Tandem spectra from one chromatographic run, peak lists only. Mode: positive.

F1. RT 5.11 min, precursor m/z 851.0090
**TALL [> 20 %]** 169.138	183.154	211.149	231.176	338.142	409.217	437.212	438.216	441.317	550.300
**MEDIUM [5–20 %]** 70.069	86.100	170.141	197.133	310.219	324.235	339.146	367.242	410.220	442.320	461.279	510.812	551.302	607.321	608.326	615.883	616.388	630.854	631.357	679.382	679.884	683.411	711.409	731.468	735.926	736.425

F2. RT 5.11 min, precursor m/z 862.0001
**TALL [> 20 %]** 861.999
**MEDIUM [5–20 %]** 169.137	211.150	231.175	338.141	409.218	437.212	441.317	550.299
**SHORT [≤ 5 %]** 70.069	86.100	183.153	197.133	324.236	339.142	410.217	438.218	551.301	607.322	616.383	630.856	631.356	649.828	679.878	735.921	736.429	740.899	741.958	742.462	754.897	755.405	792.469	792.968	812.467	812.967	813.469

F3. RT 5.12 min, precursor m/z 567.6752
**TALL [> 20 %]** 169.138	197.132	231.174	338.142	409.216	437.212
**MEDIUM [5–20 %]** 70.068	86.100	87.105	118.089	120.086	155.085	167.091	183.153	195.083	198.138	213.092	241.090	292.137	310.220	313.701	339.143	367.240	388.754	389.249	410.216	410.261	437.271	438.219	458.260	496.813	497.319	510.818	511.318	550.303	559.844

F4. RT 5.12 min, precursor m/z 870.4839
**TALL [> 20 %]** 136.079	870.486
**MEDIUM [5–20 %]** 70.067	84.052	101.075	104.057	110.073	116.071	120.084	129.105	169.135	183.153	197.133	198.131	201.127	211.148	217.138	226.124	226.159	235.126	244.137	245.134	278.157	296.170	314.175	326.180	340.174	341.189	342.190	392.203	584.337	638.366	673.341	834.497	860.974	861.473

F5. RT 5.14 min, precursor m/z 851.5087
**TALL [> 20 %]** 86.100	169.137	183.153	197.132	211.149	231.175	338.141	409.217	437.213	438.214	441.315	550.300
**MEDIUM [5–20 %]** 70.069	120.083	136.079	170.140	232.178	241.086	244.136	245.134	324.235	339.147	341.188	367.242	410.217	510.811	551.304	607.324	615.884	616.858	630.855	631.354	679.884	683.409	711.410	712.411

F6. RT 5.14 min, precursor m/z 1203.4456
**TALL [> 20 %]** 120.084	136.078	169.137	183.152	197.133	211.149	231.176	292.135	310.217	421.180	426.244	441.316	539.330	615.885	616.385	672.428	730.967	731.470	731.973	735.454	852.811	898.566	901.849	902.172	939.206	939.524	939.867	977.232	977.898	1094.692	1095.696	1117.289	1117.623	1117.953	1151.715	1152.718

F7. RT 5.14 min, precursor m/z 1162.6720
**TALL [> 20 %]** 86.100	120.083	136.080	169.137	183.153	197.132	211.150	216.129	226.124	227.107	231.174	234.139	258.115	291.176	292.135	310.219	311.204	321.186	326.179	339.199	357.208	421.179	441.316	475.230	583.336	615.883	616.383	638.363	730.966	731.471	731.969	1057.563	1094.690	1095.704	1151.718	1152.720

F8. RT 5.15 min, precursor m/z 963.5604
**TALL [> 20 %]** 70.069	86.098	101.074	120.083	129.106	136.079	169.137	183.154	197.132	211.148	217.135	226.122	227.108	231.175	244.137	258.111	292.135	296.201	326.179	340.170	341.189	342.188	367.242	404.157	421.182	426.244	441.319	455.276	475.233	539.326	583.334	638.364	735.453	852.477	852.814	853.151

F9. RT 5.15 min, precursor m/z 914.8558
**TALL [> 20 %]** 101.074	120.084	169.136	197.132	199.111	217.135	226.123	227.107	245.132	296.202	314.183	326.176	340.170	341.187	342.190	409.249	425.259	426.260	453.258	454.256	455.272	456.273	472.298	475.231	476.235	486.283	537.311	583.336	584.341	635.360	638.362	653.375	654.387	809.438	834.485	908.503

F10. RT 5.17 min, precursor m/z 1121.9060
**TALL [> 20 %]** 86.100	120.084	136.078	169.137	183.152	185.167	197.133	211.148	213.164	227.107	231.174	258.113	292.135	310.219	326.178	342.190	405.222	421.180	441.317	475.233	583.337	584.341	615.882	638.362	730.967	731.469	744.096	793.116	830.809	1008.229	1008.566	1008.899	1009.565	1094.692	1095.696	1115.637

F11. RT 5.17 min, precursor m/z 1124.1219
**TALL [> 20 %]** 86.100	120.083	136.079	169.137	183.153	185.167	197.132	211.148	213.164	227.108	231.174	258.112	292.134	310.219	326.177	421.181	441.315	455.272	475.231	583.334	615.883	616.385	638.361	730.965	731.469	731.968	743.758	744.092	744.429	830.812	831.149	1008.563	1008.898	1009.236	1094.694	1095.698

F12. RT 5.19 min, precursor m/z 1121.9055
**TALL [> 20 %]** 86.099	120.084	136.078	169.137	183.153	185.169	197.132	211.148	213.164	226.123	227.109	231.176	244.134	258.112	292.135	296.201	310.220	326.178	340.165	342.190	421.181	425.262	441.314	455.273	475.233	583.338	584.340	638.362	639.361	730.967	731.471	731.973	743.759	1008.899	1034.630	1094.690

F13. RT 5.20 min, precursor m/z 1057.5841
**TALL [> 20 %]** 120.083	136.079	169.137	197.133	199.111	217.138	227.108	244.134	245.119	296.200	326.178	340.168	341.188	342.190	395.277	408.224	409.249	453.254	455.274	475.230	537.314	583.335	584.336	620.351	638.360	933.555	1032.625
**MEDIUM [5–20 %]** 298.183	299.140	308.206	392.200	425.265	639.365	827.451	834.491	1033.623

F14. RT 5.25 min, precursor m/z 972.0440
**TALL [> 20 %]** 86.099	101.073	120.084	136.078	169.137	183.152	188.095	197.132	211.148	217.139	221.132	231.175	245.133	249.129	251.144	258.114	261.127	269.155	279.138	287.167	292.136	297.150	310.217	315.161	405.223	421.179	441.315	615.884	616.383	649.334	730.967	731.465	779.905	788.399	788.902	862.432

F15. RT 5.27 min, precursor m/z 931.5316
**TALL [> 20 %]** 70.068	86.099	120.083	136.079	143.120	169.137	171.116	183.152	197.132	211.148	231.175	233.133	258.114	261.129	292.135	421.181	441.316	613.815	614.316	649.334	649.837	650.335	722.868	723.369	723.871	734.386	734.888	779.410	779.912	780.414	807.921	835.955	836.452	864.465	864.966	921.538

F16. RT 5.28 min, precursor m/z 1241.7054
**TALL [> 20 %]** 143.121	233.132	261.127	268.171	292.135	421.179	441.314	613.816	649.334	649.836	722.869	723.368	730.966	731.465	734.388	734.889	779.409	779.914	807.921	808.424	808.927	864.468	864.969	865.466	921.008	921.509	922.012	1046.541	1067.069	1094.691	1131.092	1131.596	1132.098	1151.716	1152.714	1241.704

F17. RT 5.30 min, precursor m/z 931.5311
**TALL [> 20 %]** 70.069	86.099	101.074	120.083	136.079	143.120	169.137	181.101	183.153	197.132	211.149	217.136	226.122	231.175	233.133	258.112	261.129	278.157	292.135	395.236	421.178	441.314	613.812	614.316	615.881	616.382	649.334	649.835	722.870	723.366	730.963	734.387	779.409	779.916	835.952	921.540

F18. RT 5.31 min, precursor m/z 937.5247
**TALL [> 20 %]** 86.100	110.074	120.084	129.105	136.079	169.137	173.131	183.152	187.145	197.133	211.147	217.138	226.123	231.173	245.130	278.156	367.241	395.237
**MEDIUM [5–20 %]** 70.068	84.047	101.074	181.101	198.128	216.102	226.159	231.102	233.131	258.112	292.132	296.164	323.176	326.178	328.172	377.223	421.177	526.276

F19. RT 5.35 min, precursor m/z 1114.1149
**TALL [> 20 %]** 120.083	136.076	169.135	197.130	199.111	217.138	226.123	227.106	245.132	296.201	326.176	340.166	342.188	365.224	453.252	455.269	475.230	476.234	583.332	584.332	638.361	728.410	864.466	891.471	908.504	933.552	1032.629	1057.556	1058.554
**MEDIUM [5–20 %]** 86.100	183.152	629.327	639.363	772.409	934.554	1033.621

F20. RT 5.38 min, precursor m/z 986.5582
**TALL [> 20 %]** 86.099	110.074	120.083	136.077	169.136	181.100	183.152	197.132	211.148	216.101	226.122	230.116	231.174	258.111	292.134	310.217	326.177	367.240	395.229	421.178	441.313	482.253	538.799	559.332	615.876	616.380	730.961	731.465	742.381	742.881	748.877	749.382	796.383	909.465	921.542	963.500

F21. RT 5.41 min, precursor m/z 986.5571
**TALL [> 20 %]** 86.099	101.073	120.083	129.104	136.077	169.137	183.151	197.131	211.147	226.122	231.173	258.111	292.132	310.214	324.232	421.176	441.311	482.252	538.792	615.878	730.959	731.460	742.384	742.883
**MEDIUM [5–20 %]** 187.145	245.131	278.155	326.176	367.243	616.379	620.329	620.826	649.308	672.924	748.880	963.491

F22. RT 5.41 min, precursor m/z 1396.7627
**TALL [> 20 %]** 227.104	326.175	455.269	475.228	476.233	583.329	584.333	638.356	1032.622	1033.625	1057.552	1058.556
**MEDIUM [5–20 %]** 226.123	296.200	308.202	312.170	327.176	340.167	342.186	365.226	395.270	411.229	453.247	472.297	537.313	609.345	620.352	639.358	718.346	730.957	834.479	908.500	933.550	1059.558	1300.682	1301.661

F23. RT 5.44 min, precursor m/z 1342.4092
**TALL [> 20 %]** 227.106	326.176	475.227	476.232	583.329	638.353	1032.620	1057.548	1058.554
**MEDIUM [5–20 %]** 169.135	197.132	199.110	201.127	249.128	296.199	298.179	300.195	340.164	342.184	409.251	427.273	453.250	455.267	463.262	477.228	584.334	603.287	639.360	707.385	908.505	933.551	968.034	968.535	1033.623	1059.546	1071.592

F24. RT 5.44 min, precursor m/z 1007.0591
**TALL [> 20 %]** 86.099	120.083	136.077	150.062	169.136	197.133	199.109	201.125	217.136	226.121	227.106	249.130	278.154	296.198	300.196	326.177	337.225	340.163	342.182	365.222	453.251	455.267	472.293	475.226	486.275	537.301	555.333	583.330	584.335	638.358	707.382	908.491	933.546	934.552
**MEDIUM [5–20 %]** 425.253	911.992

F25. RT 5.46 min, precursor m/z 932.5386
**TALL [> 20 %]** 70.067	86.098	120.082	136.077	169.136	183.151	197.130	211.146	231.172	258.111	292.131	339.204	342.187	367.235	410.246	421.178	441.309	470.245	510.811	539.296	541.285	557.318	559.338	603.329	615.878	667.850	668.353	670.398	688.356	730.962	731.459	783.485	801.439	802.440	914.523	915.528

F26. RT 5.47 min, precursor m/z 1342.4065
**TALL [> 20 %]** 227.105	326.174	475.226	476.229	583.329	584.332	638.357	1032.621	1057.550	1058.555
**MEDIUM [5–20 %]** 86.100	136.076	197.132	245.131	296.198	300.194	340.163	395.269	409.243	453.249	455.277	472.300	477.225	585.276	585.336	603.283	639.352	707.386	730.958	908.497	968.031	968.533	1033.625	1059.554	1071.601	1072.606

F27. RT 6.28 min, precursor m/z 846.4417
**TALL [> 20 %]** 119.086	415.211	437.194
**MEDIUM [5–20 %]** 135.082	281.138	416.216	438.197
**SHORT [≤ 5 %]** 120.086	129.054	136.087	147.066	282.142	432.234

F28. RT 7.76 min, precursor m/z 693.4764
**TALL [> 20 %]** 693.475

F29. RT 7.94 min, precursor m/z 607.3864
**TALL [> 20 %]** 467.374	607.385
**MEDIUM [5–20 %]** 468.369

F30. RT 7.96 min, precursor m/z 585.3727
**TALL [> 20 %]** 585.373
**MEDIUM [5–20 %]** 133.088
**SHORT [≤ 5 %]** 144.078	177.111

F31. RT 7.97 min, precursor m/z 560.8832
**TALL [> 20 %]** 89.062	144.079	333.190

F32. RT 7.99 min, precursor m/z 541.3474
**TALL [> 20 %]** 541.347
**MEDIUM [5–20 %]** 133.087

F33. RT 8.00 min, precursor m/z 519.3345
**TALL [> 20 %]** 519.334
**MEDIUM [5–20 %]** 177.116
**SHORT [≤ 5 %]** 144.079

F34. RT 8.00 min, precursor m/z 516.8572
**TALL [> 20 %]** 89.062	133.086

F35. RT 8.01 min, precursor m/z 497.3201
**TALL [> 20 %]** 497.320
**MEDIUM [5–20 %]** 377.209	494.312

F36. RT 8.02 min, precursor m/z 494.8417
**TALL [> 20 %]** 177.112

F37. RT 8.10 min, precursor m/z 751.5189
**TALL [> 20 %]** 751.519

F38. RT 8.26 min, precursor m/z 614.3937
**TALL [> 20 %]** 614.394
**SHORT [≤ 5 %]** 146.982

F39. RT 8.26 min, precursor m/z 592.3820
**TALL [> 20 %]** 184.073	592.379

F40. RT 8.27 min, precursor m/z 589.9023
**TALL [> 20 %]** 184.075	587.550
**MEDIUM [5–20 %]** 133.088

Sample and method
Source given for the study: food metagenome
MS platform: maXis
Preparation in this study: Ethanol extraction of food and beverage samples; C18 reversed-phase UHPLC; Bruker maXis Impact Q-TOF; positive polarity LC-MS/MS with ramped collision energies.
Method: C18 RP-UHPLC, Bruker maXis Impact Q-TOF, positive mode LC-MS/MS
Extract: ethanol
Material: food and beverage
Study: Global Foodomics dataset 3500
